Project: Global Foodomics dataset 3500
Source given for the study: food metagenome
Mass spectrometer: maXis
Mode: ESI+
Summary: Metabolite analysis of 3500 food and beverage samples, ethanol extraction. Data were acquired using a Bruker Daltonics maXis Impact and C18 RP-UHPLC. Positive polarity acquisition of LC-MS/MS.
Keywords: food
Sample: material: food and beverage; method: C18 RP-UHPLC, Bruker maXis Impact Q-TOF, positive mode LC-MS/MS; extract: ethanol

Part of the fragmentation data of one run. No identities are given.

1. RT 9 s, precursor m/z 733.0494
115.0372 = 175; 131.0025 = 223; 149.0115 = 55; 367.0152 = 63;
377.0113 = 55; 622.0287 = 364; 644.0119 = 999; 645.0135 = 112

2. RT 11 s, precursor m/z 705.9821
582.0213 = 66; 602.0280 = 200; 603.0276 = 51; 644.0105 = 999;
645.0135 = 77; 646.0204 = 45; 685.9778 = 42; 705.9828 = 412

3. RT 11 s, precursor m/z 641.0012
602.0234 = 999; 603.0255 = 202

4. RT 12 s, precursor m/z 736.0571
115.0373 = 94; 131.0009 = 117; 377.0171 = 156; 602.0184 = 48;
622.0284 = 153; 623.0253 = 132; 644.0122 = 999; 645.0166 = 149

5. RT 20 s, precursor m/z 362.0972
69.0342 = 13; 85.0289 = 50; 97.0288 = 41; 99.0449 = 12;
101.0238 = 17; 109.0284 = 12; 123.0558 = 29; 127.0393 = 170;
145.0494 = 60; 150.0907 = 16; 155.0281 = 13; 158.9958 = 20;
161.0282 = 13; 163.0593 = 12; 170.9967 = 23; 182.9952 = 11;
185.0418 = 264; 189.0091 = 15; 191.0385 = 37; 200.0456 = 16;
201.0092 = 20; 203.0529 = 999; 204.0566 = 37; 219.0187 = 19;
231.0834 = 33; 243.0172 = 13; 261.0283 = 42; 279.0409 = 14

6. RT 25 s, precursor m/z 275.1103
86.1017 = 70; 98.9743 = 49; 110.9760 = 62; 132.9599 = 64;
152.9935 = 75; 155.0188 = 49; 176.0813 = 72; 230.1398 = 52;
232.0694 = 83; 273.0946 = 450; 275.1102 = 999

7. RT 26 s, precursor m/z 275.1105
110.0607 = 82; 111.0643 = 60; 144.0994 = 61; 144.9557 = 55;
176.0810 = 160; 201.0078 = 58; 215.0668 = 67; 231.0121 = 65;
273.0943 = 159; 275.1103 = 999

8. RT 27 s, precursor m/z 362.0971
85.0294 = 32; 97.0300 = 33; 98.9781 = 15; 109.0301 = 14;
119.0212 = 15; 127.0395 = 98; 140.0229 = 14; 145.0506 = 47;
149.0230 = 15; 155.0259 = 16; 158.9977 = 36; 164.0496 = 13;
166.0836 = 26; 170.9988 = 38; 177.0069 = 31; 182.0316 = 33;
182.0784 = 59; 182.9970 = 22; 185.0429 = 277; 189.0051 = 35;
191.0394 = 32; 200.0453 = 54; 203.0524 = 999; 204.0563 = 45;
219.0176 = 35; 221.0595 = 14; 261.0298 = 52; 279.0398 = 27

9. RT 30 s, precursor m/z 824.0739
203.0524 = 999; 204.0566 = 44; 365.1087 = 105; 479.0524 = 16;
622.0306 = 15; 644.0084 = 443; 645.0168 = 41

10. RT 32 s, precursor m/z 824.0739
203.0524 = 999; 204.0567 = 76; 205.0574 = 14; 365.1060 = 123;
644.0103 = 454; 645.0137 = 73; 646.0178 = 16

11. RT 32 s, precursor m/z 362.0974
85.0277 = 52; 101.0228 = 22; 110.0120 = 21; 127.0381 = 70;
145.0492 = 39; 146.0233 = 23; 155.0259 = 26; 158.9963 = 58;
166.0857 = 114; 182.0817 = 78; 185.0428 = 235; 186.0470 = 21;
191.0416 = 28; 200.0432 = 26; 201.0089 = 36; 203.0529 = 999;
204.0583 = 47; 219.0169 = 49; 261.0286 = 60

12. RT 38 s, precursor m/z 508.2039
120.0805 = 999; 121.0842 = 64; 166.0860 = 952; 167.0866 = 126;
211.0482 = 55; 261.0302 = 60; 311.0745 = 60

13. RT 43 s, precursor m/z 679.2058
365.1043 = 52; 622.0226 = 91; 679.2053 = 999

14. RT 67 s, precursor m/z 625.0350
331.9537 = 14; 393.9703 = 21; 413.9773 = 16; 415.9738 = 15;
455.9886 = 20; 475.9942 = 23; 477.9905 = 42; 540.0060 = 111;
541.0102 = 14; 558.0169 = 37; 622.0289 = 999; 623.0318 = 176

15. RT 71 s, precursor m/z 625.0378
331.9536 = 14; 351.9617 = 10; 393.9713 = 21; 413.9780 = 17;
415.9723 = 15; 455.9892 = 22; 475.9933 = 24; 477.9892 = 44;
540.0066 = 117; 541.0085 = 14; 558.0167 = 39; 622.0288 = 999;
623.0316 = 174

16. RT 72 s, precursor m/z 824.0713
117.9894 = 15; 146.0599 = 27; 188.0704 = 284; 189.0758 = 41;
203.0525 = 406; 204.0544 = 27; 205.0972 = 168; 206.0974 = 27;
249.0534 = 22; 365.1023 = 18; 540.0229 = 17; 622.0300 = 999;
623.0345 = 105; 624.0236 = 31; 644.0086 = 175; 645.0201 = 29

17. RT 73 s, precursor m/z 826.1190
146.0609 = 21; 188.0709 = 265; 189.0730 = 63; 203.0533 = 290;
204.0571 = 37; 205.0966 = 102; 249.0624 = 16; 622.0283 = 999;
623.0308 = 118; 624.0302 = 30; 625.0569 = 12; 644.0088 = 142;
645.0114 = 13

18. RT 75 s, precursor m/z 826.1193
146.0597 = 25; 188.0713 = 333; 189.0744 = 56; 203.0542 = 293;
204.0546 = 13; 205.0978 = 117; 206.1017 = 19; 249.0606 = 18;
540.0024 = 13; 622.0284 = 999; 623.0312 = 138; 624.0378 = 15;
644.0118 = 132; 645.0065 = 25

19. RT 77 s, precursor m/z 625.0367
331.9546 = 14; 393.9709 = 24; 413.9771 = 16; 415.9733 = 16;
455.9876 = 20; 475.9940 = 26; 477.9899 = 43; 540.0066 = 114;
541.0084 = 16; 558.0172 = 36; 622.0290 = 999; 623.0324 = 174

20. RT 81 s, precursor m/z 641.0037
135.0036 = 304; 602.0173 = 999

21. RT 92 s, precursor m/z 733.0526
115.0366 = 97; 131.0011 = 122; 149.0135 = 53; 622.0261 = 332;
623.0213 = 70; 644.0101 = 999; 645.0223 = 90

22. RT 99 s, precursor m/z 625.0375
331.9547 = 13; 393.9708 = 24; 413.9773 = 16; 415.9724 = 15;
455.9875 = 23; 475.9926 = 23; 477.9897 = 46; 540.0063 = 121;
541.0072 = 15; 558.0171 = 38; 622.0288 = 999; 623.0317 = 177

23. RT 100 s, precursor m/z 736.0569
115.0383 = 122; 131.0004 = 137; 140.0642 = 83; 167.0217 = 61;
485.1078 = 54; 622.0318 = 206; 623.0305 = 92; 644.0137 = 999;
645.0192 = 192

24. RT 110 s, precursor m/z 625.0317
331.9534 = 15; 351.9612 = 10; 393.9714 = 25; 413.9774 = 17;
415.9728 = 16; 455.9878 = 19; 475.9930 = 25; 477.9889 = 43;
540.0060 = 121; 541.0085 = 14; 558.0158 = 35; 622.0284 = 999;
623.0317 = 177

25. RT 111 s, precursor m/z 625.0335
331.9546 = 12; 393.9700 = 24; 413.9766 = 17; 415.9726 = 14;
455.9869 = 21; 475.9935 = 22; 477.9896 = 44; 540.0063 = 113;
541.0084 = 14; 558.0158 = 37; 622.0286 = 999; 623.0314 = 174

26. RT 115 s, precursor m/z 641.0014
110.0619 = 262; 602.0235 = 999; 603.0246 = 341; 622.0248 = 489

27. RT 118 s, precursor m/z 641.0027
152.0692 = 754; 413.9969 = 366; 602.0247 = 999; 619.9675 = 388;
622.0267 = 508

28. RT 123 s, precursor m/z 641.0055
364.0567 = 362; 517.9971 = 529; 602.0138 = 999

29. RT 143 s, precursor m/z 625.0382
331.9540 = 14; 393.9708 = 24; 413.9773 = 17; 415.9732 = 16;
455.9879 = 21; 475.9952 = 25; 477.9897 = 45; 540.0063 = 114;
541.0087 = 17; 558.0170 = 38; 622.0289 = 999; 623.0316 = 176

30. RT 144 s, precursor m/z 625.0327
331.9534 = 11; 393.9717 = 25; 413.9769 = 13; 415.9732 = 18;
455.9874 = 22; 475.9941 = 25; 477.9896 = 42; 540.0061 = 111;
541.0090 = 15; 558.0162 = 40; 622.0289 = 999; 623.0322 = 177

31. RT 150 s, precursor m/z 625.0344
331.9545 = 14; 393.9716 = 23; 413.9779 = 16; 415.9726 = 14;
455.9885 = 21; 475.9940 = 26; 477.9896 = 42; 540.0060 = 112;
541.0093 = 14; 558.0165 = 36; 622.0288 = 999; 623.0319 = 176

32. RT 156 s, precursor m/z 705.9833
90.9768 = 55; 602.0290 = 203; 622.0283 = 59; 644.0120 = 999;
645.0081 = 194; 705.9802 = 343

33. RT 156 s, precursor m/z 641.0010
434.8684 = 311; 582.0063 = 278; 602.0173 = 999

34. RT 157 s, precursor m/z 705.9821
602.0228 = 301; 603.0422 = 67; 622.0334 = 95; 644.0106 = 999;
645.0083 = 179; 685.9631 = 53; 705.9858 = 227

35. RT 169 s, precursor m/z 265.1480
72.0812 = 26; 89.0376 = 50; 98.9767 = 72; 117.0332 = 263;
118.0349 = 23; 118.9244 = 20; 131.0005 = 40; 134.0354 = 29;
135.0795 = 64; 143.0853 = 21; 145.0289 = 819; 146.0361 = 33;
147.0801 = 33; 149.0603 = 162; 159.0808 = 33; 161.0960 = 20;
177.0553 = 999; 178.0588 = 61; 187.1122 = 28

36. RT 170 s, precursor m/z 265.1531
72.0827 = 17; 89.0398 = 14; 91.0528 = 11; 98.9737 = 15;
105.0704 = 20; 106.0431 = 19; 107.0859 = 11; 117.0337 = 243;
118.0393 = 17; 119.0582 = 12; 134.0361 = 30; 145.0280 = 987;
146.0322 = 43; 149.0115 = 11; 149.0602 = 194; 150.0668 = 19;
158.0704 = 20; 175.0757 = 15; 177.0549 = 999; 178.0582 = 73;
179.0590 = 11

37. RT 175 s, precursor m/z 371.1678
258.4735 = 36; 270.4756 = 79; 279.4792 = 53; 280.4726 = 44;
288.4810 = 35; 289.4837 = 47; 289.9449 = 35; 290.4799 = 50;
297.4866 = 133; 307.4896 = 36; 353.9555 = 58; 371.1676 = 999

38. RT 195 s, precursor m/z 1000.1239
185.0428 = 134; 217.0471 = 38; 235.0624 = 10; 379.0997 = 999;
380.1053 = 180; 381.1093 = 47

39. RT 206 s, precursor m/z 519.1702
163.0715 = 39; 313.1267 = 60; 357.1178 = 57; 375.1262 = 104;
395.1706 = 72; 457.1681 = 324; 458.1739 = 44; 459.1426 = 78;
460.1596 = 36; 501.1522 = 36; 516.2186 = 34; 517.2215 = 202;
519.1678 = 999

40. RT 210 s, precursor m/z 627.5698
127.0402 = 95; 177.0543 = 59; 317.0637 = 163; 429.0424 = 52;
458.0054 = 69; 459.0631 = 64; 478.9939 = 61; 479.9936 = 90;
542.0140 = 61; 543.0124 = 57; 560.0255 = 83; 622.0287 = 351;
623.0257 = 104; 624.0333 = 999; 625.0394 = 372; 626.0380 = 100

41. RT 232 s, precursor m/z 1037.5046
120.0821 = 23; 358.1714 = 28; 402.1793 = 17; 673.2488 = 29;
674.2573 = 15; 695.2342 = 14; 1025.3633 = 15; 1028.4912 = 15;
1037.5023 = 999

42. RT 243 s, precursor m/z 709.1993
136.0765 = 48; 159.0918 = 48; 201.0082 = 52; 203.0177 = 51;
219.0168 = 64; 255.0696 = 58; 311.0233 = 46; 313.0671 = 60;
329.0373 = 64; 347.0439 = 145; 371.0320 = 59; 389.0582 = 96;
397.0999 = 61; 415.0821 = 68; 433.1185 = 75; 449.0658 = 58;
473.0750 = 177; 491.0869 = 122; 601.1175 = 49; 619.1398 = 456;
620.1336 = 125; 637.1440 = 999; 638.1460 = 388; 639.1642 = 127;
640.1542 = 49; 655.1588 = 96; 656.1533 = 53; 705.9756 = 47

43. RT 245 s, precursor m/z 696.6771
120.0805 = 999; 121.0848 = 112; 130.0661 = 73; 159.0896 = 87;
177.0560 = 106; 186.0889 = 143; 197.1283 = 70; 199.0728 = 71;
205.1000 = 70; 216.0960 = 97; 238.0851 = 72; 256.1463 = 146;
273.1210 = 96; 327.1317 = 63; 333.1514 = 176; 344.1940 = 78;
372.1954 = 185; 396.2242 = 64; 429.2135 = 67; 446.2450 = 92;
452.7360 = 67; 453.2369 = 88; 622.0189 = 99; 649.8268 = 98;
658.3327 = 567; 658.8340 = 617; 659.3356 = 131; 659.8318 = 150

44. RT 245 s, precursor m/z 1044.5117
887.4494 = 39; 1044.5098 = 999

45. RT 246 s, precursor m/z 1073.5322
120.0814 = 7; 145.0474 = 12; 155.0805 = 9; 163.0349 = 7;
186.0884 = 9; 273.1112 = 12; 355.1713 = 13; 386.1986 = 22;
412.2023 = 8; 458.2867 = 10; 497.2373 = 9; 566.2580 = 10;
584.2709 = 7; 1027.5343 = 8; 1052.0238 = 7; 1064.0336 = 8;
1065.0267 = 8; 1070.5049 = 14; 1071.0291 = 24; 1071.5155 = 32;
1072.0006 = 12; 1073.5327 = 999

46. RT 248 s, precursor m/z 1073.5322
129.1019 = 35; 355.1746 = 49; 356.1750 = 19; 362.1341 = 44;
362.2016 = 39; 363.2049 = 23; 470.2026 = 18; 475.2260 = 28;
544.2385 = 50; 899.4629 = 20; 938.4413 = 21; 1064.5193 = 23;
1070.5236 = 133; 1071.5122 = 86; 1073.5306 = 999

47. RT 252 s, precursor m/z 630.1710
85.0299 = 74; 129.0548 = 64; 153.0186 = 170; 154.0209 = 34;
174.9993 = 47; 177.0546 = 63; 179.0345 = 37; 303.0869 = 846;
304.0897 = 154; 325.0699 = 282; 326.0740 = 35; 331.1007 = 999;
332.1053 = 90; 337.0541 = 89; 341.0354 = 91; 359.0457 = 64;
377.0547 = 114; 395.0631 = 55; 401.0783 = 54; 419.0645 = 32;
476.1154 = 155; 477.1151 = 29; 483.1125 = 380; 484.1171 = 44;
487.1228 = 118; 488.1329 = 31; 503.0839 = 104; 521.0930 = 46

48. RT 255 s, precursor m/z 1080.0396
120.0814 = 30; 811.1316 = 28; 1072.5380 = 33; 1080.0409 = 999

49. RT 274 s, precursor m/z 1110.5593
120.0821 = 12; 222.1248 = 9; 333.1581 = 9; 372.1915 = 17;
412.1968 = 7; 429.2120 = 9; 446.2383 = 9; 458.2869 = 7;
557.2716 = 13; 558.2791 = 5; 586.3446 = 9; 626.2965 = 9;
644.3030 = 13; 664.3490 = 7; 664.8537 = 5; 899.4899 = 6;
1088.0458 = 10; 1088.5437 = 10; 1101.0648 = 6; 1101.5427 = 7;
1102.0583 = 6; 1110.5587 = 999

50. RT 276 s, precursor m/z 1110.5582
120.0815 = 12; 186.0865 = 8; 222.1299 = 7; 273.1153 = 6;
333.1587 = 10; 344.1950 = 7; 372.1970 = 15; 429.2141 = 14;
446.2387 = 11; 458.2890 = 13; 539.2632 = 5; 557.2719 = 20;
558.2737 = 10; 586.3455 = 8; 626.2944 = 11; 644.3110 = 12;
645.3030 = 6; 656.3359 = 8; 899.4725 = 8; 1088.0487 = 8;
1088.5402 = 11; 1089.0676 = 9; 1089.5432 = 8; 1095.5653 = 6;
1101.5703 = 7; 1102.0494 = 10; 1102.5355 = 7; 1110.5582 = 999

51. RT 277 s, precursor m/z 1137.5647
207.0648 = 34; 222.1260 = 32; 333.1585 = 55; 344.1963 = 28;
372.1918 = 67; 429.2132 = 49; 446.2372 = 55; 557.2623 = 62;
626.2902 = 47; 644.3037 = 41; 691.3502 = 56; 691.8536 = 48;
1098.5802 = 31; 1128.0480 = 31; 1128.5492 = 41; 1129.0443 = 39;
1137.5653 = 999
